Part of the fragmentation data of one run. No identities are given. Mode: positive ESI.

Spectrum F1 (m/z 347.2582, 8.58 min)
strong (>30%): 347.255
weak (<5%): 119.082 129.071 131.078 132.080 133.107 143.071 145.107 175.055 221.092 301.083 304.258 345.239 345.281

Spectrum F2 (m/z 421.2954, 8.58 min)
strong (>30%): 421.292
medium (5-30%): 152.032 183.012 223.058 247.241 259.097 284.130 295.129 349.153 363.208 367.172 383.212 412.246 419.736

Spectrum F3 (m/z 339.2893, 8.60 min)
strong (>30%): 339.284
medium (5-30%): 109.063 153.087 163.111 167.111 179.142 231.220 259.282 278.219 295.223 316.697 331.769 336.857 337.235

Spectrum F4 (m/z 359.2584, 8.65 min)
strong (>30%): 359.257
medium (5-30%): 109.088 129.072 169.098 181.082 189.165 220.934 261.808 289.226 294.711 301.226 311.235 345.178 357.297

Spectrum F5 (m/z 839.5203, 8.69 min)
strong (>30%): 793.471 839.513
medium (5-30%): 226.950 303.192 575.389 633.408 661.422 679.402 680.411 707.423 711.443 794.475 805.498 837.512

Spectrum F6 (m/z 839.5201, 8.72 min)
strong (>30%): 793.472 839.513
medium (5-30%): 303.191 451.227 546.386 575.391 649.385 663.408 679.402 680.404 707.435 794.474 795.479 837.482

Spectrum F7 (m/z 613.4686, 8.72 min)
strong (>30%): 613.464
medium (5-30%): 168.088 180.114 266.154 267.162 311.298 334.178 351.281 359.120 403.241 414.213 424.258 460.221 611.395

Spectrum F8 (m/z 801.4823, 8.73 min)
strong (>30%): 713.390 801.479
medium (5-30%): 197.136 198.138 313.279 365.877 372.162 373.104 445.184 521.244 535.258 714.394 782.809 799.433

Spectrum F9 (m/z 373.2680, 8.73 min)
strong (>30%): 373.269
medium (5-30%): 129.058 157.103 187.114 249.148 268.164 321.187 328.194 335.248 345.785 349.243 354.369 358.246 370.390

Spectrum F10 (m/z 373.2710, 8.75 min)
strong (>30%): 373.268
medium (5-30%): 125.016 149.000 182.101 187.112 205.098 215.114 216.008 273.154 303.846 310.954 311.154 370.440 371.257

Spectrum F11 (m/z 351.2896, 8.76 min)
strong (>30%): 351.285
medium (5-30%): 98.986 179.142 181.116 185.053 239.242 254.275 290.137 295.285 311.298 318.126 333.276 349.184 349.273

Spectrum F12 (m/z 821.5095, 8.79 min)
strong (>30%): 821.500
medium (5-30%): 175.140 302.139 313.270 339.302 347.186 404.120 497.297 498.306 565.251 569.342 735.430 739.732 819.475

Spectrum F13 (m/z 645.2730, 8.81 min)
strong (>30%): 537.223 645.270
medium (5-30%): 286.248 301.212 302.214 338.236 428.252 515.238 538.223 566.824 581.209 627.257 639.410 642.800

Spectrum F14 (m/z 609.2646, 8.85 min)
strong (>30%): 527.331 528.339 607.260 609.261
medium (5-30%): 137.094 179.103 182.120 300.148 310.161 386.723 436.259 529.343 564.171 607.429

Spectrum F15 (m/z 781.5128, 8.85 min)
strong (>30%): 781.509
medium (5-30%): 207.095 313.273 469.277 470.276 501.332 553.302 554.302 603.461 621.479 777.471 777.479 778.477 779.492

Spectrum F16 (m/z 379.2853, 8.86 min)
strong (>30%): 277.177 379.282
medium (5-30%): 207.137 208.139 236.179 265.177 278.182 295.194 301.208 313.204 331.215 337.237 361.270 362.279

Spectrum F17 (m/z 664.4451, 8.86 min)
strong (>30%): 664.439
medium (5-30%): 297.167 394.220 395.222 408.273 522.338 662.419
weak (<5%): 176.069 295.194 298.173 311.220 313.204 413.346 661.449

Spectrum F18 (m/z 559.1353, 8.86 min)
strong (>30%): 301.211 559.130
medium (5-30%): 188.025 241.108 302.212 306.234 319.219 333.679 342.236 372.093 373.104 492.301 517.437 543.300

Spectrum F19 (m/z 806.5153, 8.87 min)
strong (>30%): 301.083 313.206 496.288 674.357 715.389 802.483 803.485 804.492 806.505
medium (5-30%): 495.299 497.307 501.328 512.320 625.443

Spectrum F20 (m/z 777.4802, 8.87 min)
strong (>30%): 469.277 777.472
medium (5-30%): 174.133 212.207 285.239 335.220 383.255 458.139 470.289 507.403 550.260 551.273 553.297 775.459

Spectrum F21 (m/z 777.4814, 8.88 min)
strong (>30%): 469.276 777.473
medium (5-30%): 234.153 285.244 331.186 437.186 470.277 549.275 775.421
weak (<5%): 138.106 473.305 619.458 646.328 736.521

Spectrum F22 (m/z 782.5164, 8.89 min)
strong (>30%): 469.279 778.483 779.486 782.512
medium (5-30%): 146.120 285.243 286.238 313.273 470.276 550.281 583.424 601.440 603.460 779.899

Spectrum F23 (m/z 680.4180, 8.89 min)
strong (>30%): 680.410
medium (5-30%): 143.100 190.047 239.122 341.145 410.193 498.299 508.332 534.222 540.363 549.282 595.038 640.311 677.439

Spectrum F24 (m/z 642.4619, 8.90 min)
strong (>30%): 372.239 624.448 625.448 642.456
medium (5-30%): 235.206 253.221 350.268 369.280 479.369 480.368 588.459 606.438 607.445 626.450

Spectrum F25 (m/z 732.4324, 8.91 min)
strong (>30%): 664.434
medium (5-30%): 105.073 241.198 274.129 326.113 379.286 394.213 397.240 493.393 519.340 662.345 665.440 666.444 729.535

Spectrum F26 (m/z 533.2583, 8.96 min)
strong (>30%): 378.191 435.244 447.218 462.240 507.272 508.284 533.259
medium (5-30%): 107.087 147.113 297.691 339.294 448.283 459.230 511.347

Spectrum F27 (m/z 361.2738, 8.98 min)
strong (>30%): 361.271
medium (5-30%): 105.066 122.074 149.022 158.964 226.952 244.856 269.114 297.173 300.183 301.208 322.208 341.785 359.253

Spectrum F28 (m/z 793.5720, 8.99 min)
strong (>30%): 204.119 259.206 320.203 352.180 361.285 373.207 377.306 380.168 399.250 448.166 501.327 502.339 748.430 751.417

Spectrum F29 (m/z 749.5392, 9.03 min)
strong (>30%): 749.537
medium (5-30%): 102.107 130.060 148.122 286.053 314.275 349.288 371.214 415.247 419.296 517.319 585.450 663.387 675.264

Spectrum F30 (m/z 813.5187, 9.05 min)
strong (>30%): 501.325 813.511
medium (5-30%): 149.051 262.136 275.165 306.129 385.241 441.153 633.515 634.520 781.505 795.950 810.435 810.545

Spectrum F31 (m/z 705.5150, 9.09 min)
strong (>30%): 705.511
medium (5-30%): 167.103 186.780 206.188 226.949 264.135 361.266 435.254 450.288 472.197 546.273 641.157 702.389 703.415

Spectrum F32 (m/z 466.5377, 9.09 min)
strong (>30%): 466.533
medium (5-30%): 143.067 149.092 158.117 168.082 188.049 211.148 273.122 286.171 292.199 340.278 426.294 456.760 464.307

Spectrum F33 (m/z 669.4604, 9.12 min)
strong (>30%): 669.455
medium (5-30%): 121.064 153.058 177.086 228.056 244.137 286.211 313.271 326.908 454.296 492.323 577.320 585.373 666.431

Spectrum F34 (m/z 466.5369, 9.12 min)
strong (>30%): 466.534
medium (5-30%): 105.099 153.070 194.934 234.107 243.282 288.695 333.192 355.835 407.295 448.301 463.300 463.330 464.213

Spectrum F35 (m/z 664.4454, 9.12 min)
strong (>30%): 661.485 662.486 664.439
medium (5-30%): 99.079 169.093 171.117 295.057 297.166 352.284 390.084 394.224 465.298 596.340 662.421

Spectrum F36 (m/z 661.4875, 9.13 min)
strong (>30%): 661.482
medium (5-30%): 149.100 155.086 173.141 191.074 261.109 334.786 349.243 349.274 378.230 394.218 489.294 592.400 614.256

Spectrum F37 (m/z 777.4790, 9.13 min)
strong (>30%): 469.290 777.476
medium (5-30%): 131.087 210.183 223.112 260.210 275.201 316.113 437.203 549.260 611.458 612.521 641.389 651.428

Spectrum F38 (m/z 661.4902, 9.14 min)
strong (>30%): 661.485
medium (5-30%): 159.115 169.082 176.068 209.159 215.017 263.136 327.243 394.220 453.355 642.316 654.841 659.215 659.366

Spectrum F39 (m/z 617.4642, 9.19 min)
strong (>30%): 617.458
medium (5-30%): 227.132 335.258 336.258 393.303 615.435
weak (<5%): 189.088 211.203 271.099 319.171 337.239 420.332 555.411 581.066

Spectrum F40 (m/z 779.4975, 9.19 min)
strong (>30%): 779.490
medium (5-30%): 301.092 316.114 333.201 343.152 385.191 387.123 420.353 469.273 542.298 641.402 681.411 772.492 776.979

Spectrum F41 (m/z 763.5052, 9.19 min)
strong (>30%): 763.500
medium (5-30%): 131.085 143.110 217.192 226.949 229.053 285.242 313.278 316.248 469.273 484.271 506.387 535.278 537.293

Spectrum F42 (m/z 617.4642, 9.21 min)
strong (>30%): 617.459
medium (5-30%): 157.097 172.087 179.073 207.098 226.951 239.162 250.188 389.224 394.077 520.138 536.336 584.391 615.870

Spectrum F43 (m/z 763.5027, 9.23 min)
strong (>30%): 763.495
medium (5-30%): 285.245 317.204 469.277 470.279 535.290 536.286
weak (<5%): 211.211 288.922 318.205 334.891 587.465 760.464 761.466

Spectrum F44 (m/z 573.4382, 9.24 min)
strong (>30%): 573.432
medium (5-30%): 181.114 213.165 230.052 236.149 263.121 291.260 315.240 345.234 460.801 507.354
weak (<5%): 162.177 183.080 303.086

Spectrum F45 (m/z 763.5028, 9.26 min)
strong (>30%): 469.274 763.499
medium (5-30%): 243.093 286.184 321.144 349.235 375.282 470.284 535.286
weak (<5%): 271.096 425.095 492.893 532.319 653.446

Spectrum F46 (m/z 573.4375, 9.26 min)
strong (>30%): 573.434
medium (5-30%): 135.041 159.115 183.037 244.140 285.246 295.101 297.125 345.056 364.712 382.795 402.206 421.238 570.849

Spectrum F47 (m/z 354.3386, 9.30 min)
strong (>30%): 354.338
medium (5-30%): 98.090 152.081 167.144 168.056 177.168 267.880 268.309 282.306 294.315 312.325 343.254 344.213 352.221

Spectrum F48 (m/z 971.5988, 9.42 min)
strong (>30%): 971.593
medium (5-30%): 173.102 226.946 347.101 659.359 660.367 731.371 787.439 841.451 842.457 874.492 883.501 884.507 953.579

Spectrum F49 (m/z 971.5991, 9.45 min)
strong (>30%): 883.501 884.507 971.591
medium (5-30%): 186.052 226.948 313.270 347.096 423.273 535.151 659.369 731.378 773.427 809.522 874.484

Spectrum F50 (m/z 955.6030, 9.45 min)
strong (>30%): 955.591
medium (5-30%): 181.028 222.061 226.955 248.152 313.112 319.167 453.355 493.401 638.328 652.180 660.368 951.559 953.597

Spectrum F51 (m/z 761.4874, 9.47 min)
strong (>30%): 761.480
medium (5-30%): 245.230 296.138 315.191 447.202 469.279 470.284 492.880 507.394 533.271 585.464 682.305 747.499 759.471

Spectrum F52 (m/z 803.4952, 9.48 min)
strong (>30%): 185.045 301.086 362.917 441.178 495.293 497.309 551.275 552.273 592.342 677.422 717.403 719.429 759.451 760.472

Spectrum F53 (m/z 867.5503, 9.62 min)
strong (>30%): 821.504 867.543
medium (5-30%): 226.948 308.904 451.217 618.445 689.460 708.455 735.469 751.461 822.502 849.521 850.542 864.531

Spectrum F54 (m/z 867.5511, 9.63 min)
strong (>30%): 821.500 867.541
medium (5-30%): 195.087 226.947 305.249 451.228 573.391 604.429 689.462 689.475 707.429 822.504 823.513 849.528

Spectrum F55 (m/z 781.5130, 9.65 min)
strong (>30%): 781.504
medium (5-30%): 284.285 469.275 535.289 541.295 555.300 602.537 603.541 604.548 652.404 693.416 694.417 763.499 778.564

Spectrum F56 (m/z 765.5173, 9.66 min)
strong (>30%): 469.276 765.511
medium (5-30%): 137.063 145.100 157.078 226.951 309.247 319.238 323.187 430.900 538.323 691.423 762.484 763.495

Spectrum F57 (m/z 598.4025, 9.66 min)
strong (>30%): 598.397
medium (5-30%): 158.966 260.123 306.892 320.181 331.284 511.158 535.368 561.812 567.890 580.874 595.375 595.456 596.405

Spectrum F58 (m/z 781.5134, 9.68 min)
strong (>30%): 781.505
medium (5-30%): 282.282 301.088 385.188 469.277 541.303 602.537 603.539 693.417 694.419 763.498 764.506 778.562 779.499

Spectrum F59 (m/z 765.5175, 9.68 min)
strong (>30%): 765.513
medium (5-30%): 285.243 469.276 537.302 763.494
weak (<5%): 145.061 301.208 311.258 313.272 470.278 538.301 603.464 762.461 762.496

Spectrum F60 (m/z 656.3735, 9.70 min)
strong (>30%): 656.367
weak (<5%): 149.095 226.947 230.163 237.147 246.103 275.075 285.319 302.671 493.225 640.739 652.673 654.306 654.360

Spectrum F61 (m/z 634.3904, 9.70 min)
strong (>30%): 634.383
medium (5-30%): 158.961 226.956 362.928 430.919 535.310 549.288 552.349 559.271 573.240 587.263 598.403 619.294 632.455

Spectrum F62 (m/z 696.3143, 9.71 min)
strong (>30%): 696.306
medium (5-30%): 229.001 421.080 423.080 461.113
weak (<5%): 194.052 252.084 305.106 332.100 424.082 504.145 587.242 693.484 694.323

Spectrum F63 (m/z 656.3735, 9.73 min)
strong (>30%): 656.369
weak (<5%): 149.000 275.204 298.241 300.076 305.152 306.014 421.246 478.311 546.254 586.283 627.257 652.831 654.284

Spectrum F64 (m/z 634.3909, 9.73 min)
strong (>30%): 559.268 634.384
medium (5-30%): 226.953 362.920 473.236 503.243 545.250 549.288 552.341 560.270 569.382 578.284 619.289 620.301

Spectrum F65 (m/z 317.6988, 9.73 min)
strong (>30%): 317.696
medium (5-30%): 96.096 126.040 150.051 150.129 161.124 180.092 202.158 236.146 252.878 277.182 291.101 300.178 305.110

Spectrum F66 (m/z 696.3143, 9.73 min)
strong (>30%): 696.305
medium (5-30%): 262.265 273.108 301.159 353.013 366.040 368.042 416.111 421.074 423.083 662.570 692.472 693.471 694.480

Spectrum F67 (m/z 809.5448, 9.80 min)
strong (>30%): 807.521 809.534
medium (5-30%): 158.961 335.232 445.057 453.283 490.364 495.211 497.302 543.355 709.480 805.509 806.508 807.600

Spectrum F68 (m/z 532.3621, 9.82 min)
strong (>30%): 532.359
medium (5-30%): 95.088 127.040 184.888 205.075 213.168 379.241 465.222 481.969 514.412 529.370 530.384 530.405 530.419

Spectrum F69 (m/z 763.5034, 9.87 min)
strong (>30%): 763.498
medium (5-30%): 158.964 243.078 317.211 318.210 469.274 470.283 535.285 760.449 761.444
weak (<5%): 162.129 285.242 310.129 728.365

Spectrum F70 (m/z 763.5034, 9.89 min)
strong (>30%): 763.496
medium (5-30%): 469.279
weak (<5%): 109.032 141.057 203.054 313.274 317.215 338.946 470.274 535.288 535.764 536.286 696.446 761.474

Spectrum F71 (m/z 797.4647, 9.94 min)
strong (>30%): 761.477 762.485
medium (5-30%): 175.153 227.125 233.118 469.272 486.265 533.275 534.265 587.479 601.430 654.306 763.482 795.533

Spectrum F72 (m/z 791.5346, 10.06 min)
strong (>30%): 791.524
medium (5-30%): 141.053 158.969 184.888 244.081 313.273 317.204 430.921 497.305 498.309 517.285 629.438 789.522 789.617

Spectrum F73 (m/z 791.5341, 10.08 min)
strong (>30%): 791.526
medium (5-30%): 313.274 497.309 535.290 789.512
weak (<5%): 221.134 277.189 307.218 314.280 475.326 495.284 498.317 499.324 543.311

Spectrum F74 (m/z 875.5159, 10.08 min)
strong (>30%): 807.521 808.530
medium (5-30%): 170.062 473.128 498.303 553.285 573.257 619.315 639.416 680.015 789.567 809.524 829.501 830.497

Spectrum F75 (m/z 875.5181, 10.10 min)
strong (>30%): 807.522 808.527
medium (5-30%): 413.271 761.483 789.522 809.525 829.503
weak (<5%): 537.296 551.287 579.314 681.415 830.502 831.513 875.517

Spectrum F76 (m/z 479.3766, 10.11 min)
strong (>30%): 479.371
medium (5-30%): 93.067 177.002 184.207 195.138 221.133 256.295 368.699 373.187 403.320 411.100 413.266 414.267 477.407

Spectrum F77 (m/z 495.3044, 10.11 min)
strong (>30%): 495.299
medium (5-30%): 226.952
weak (<5%): 158.964 167.052 250.075 269.179 270.183 285.240 294.950 339.228 393.291 426.943 487.785 492.550

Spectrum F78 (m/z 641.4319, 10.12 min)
strong (>30%): 285.242 286.244 479.372
medium (5-30%): 131.085 149.132 160.118 269.175 339.186 355.245 413.215 414.220 480.374 623.422 641.423

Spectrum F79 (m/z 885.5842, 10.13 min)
strong (>30%): 495.299
medium (5-30%): 413.263 414.268 496.303 497.306 536.325
weak (<5%): 410.468 537.326 743.387

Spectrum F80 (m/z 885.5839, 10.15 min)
strong (>30%): 413.264 495.299 496.303
medium (5-30%): 226.949 414.269 536.325
weak (<5%): 270.979 301.150 316.113 410.463 455.306 475.932 497.300 537.330

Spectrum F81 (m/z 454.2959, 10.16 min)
strong (>30%): 413.265 413.336 414.267 451.374 452.380
medium (5-30%): 269.188 301.141 325.255 411.273 414.345 415.265 431.359 451.247 454.293

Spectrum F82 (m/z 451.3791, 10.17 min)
strong (>30%): 413.270 451.374
medium (5-30%): 168.082 190.904 271.201 341.314 383.154 413.334 414.270 437.707 448.330 448.360 449.477
weak (<5%): 334.163

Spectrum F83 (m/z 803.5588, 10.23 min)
strong (>30%): 226.949 413.266 501.328 763.495 764.502 801.461
medium (5-30%): 373.676 469.269 497.310 502.331 551.294 799.479 800.479 801.532

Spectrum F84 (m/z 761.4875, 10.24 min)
strong (>30%): 761.478
medium (5-30%): 477.242 533.270
weak (<5%): 195.143 226.951 285.241 367.263 374.757 422.161 469.278 470.271 534.272 720.393 758.564

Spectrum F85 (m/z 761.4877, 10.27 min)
strong (>30%): 761.480
medium (5-30%): 467.255 477.239 533.267
weak (<5%): 158.964 172.981 226.951 275.194 291.192 362.916 388.855 424.897 501.326 505.271

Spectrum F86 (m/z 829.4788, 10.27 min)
strong (>30%): 226.953 761.479 762.478 763.489
medium (5-30%): 160.970 200.957 223.073 299.159 311.136 315.158 764.473 780.565 825.590 827.593

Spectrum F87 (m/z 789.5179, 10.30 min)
strong (>30%): 789.509
medium (5-30%): 226.949 313.271 317.207 383.158 388.875 430.929 495.298 497.312 533.259 536.294 585.233 721.479 787.513

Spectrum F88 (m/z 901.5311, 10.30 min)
strong (>30%): 226.952 833.541
medium (5-30%): 252.887 269.091 271.125 448.925 611.418 619.300 637.317 751.346 762.460 834.545 835.535 856.524

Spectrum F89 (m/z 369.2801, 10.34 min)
strong (>30%): 369.276
medium (5-30%): 167.188 367.275
weak (<5%): 184.892 215.052 241.099 252.862 257.114 259.186 280.172 303.145 316.127 321.836 366.371

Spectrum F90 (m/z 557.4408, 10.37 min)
strong (>30%): 557.438
medium (5-30%): 159.009 159.901 219.055 226.949 264.089 279.091 283.202 285.313 343.111 490.351 491.308 497.388 555.395

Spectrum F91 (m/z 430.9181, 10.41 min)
strong (>30%): 226.951
medium (5-30%): 145.102 146.867 158.959 172.132 181.124 201.163 241.059 336.324 346.322 362.921 367.347 386.989 429.376

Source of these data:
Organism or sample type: Cyanobacteria
MS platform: maXis
Preparation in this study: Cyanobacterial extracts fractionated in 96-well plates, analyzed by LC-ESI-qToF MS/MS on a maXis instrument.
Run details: method: LC-ESI-qToF MS/MS, maXis
Project: Cyanobacteria
Accession: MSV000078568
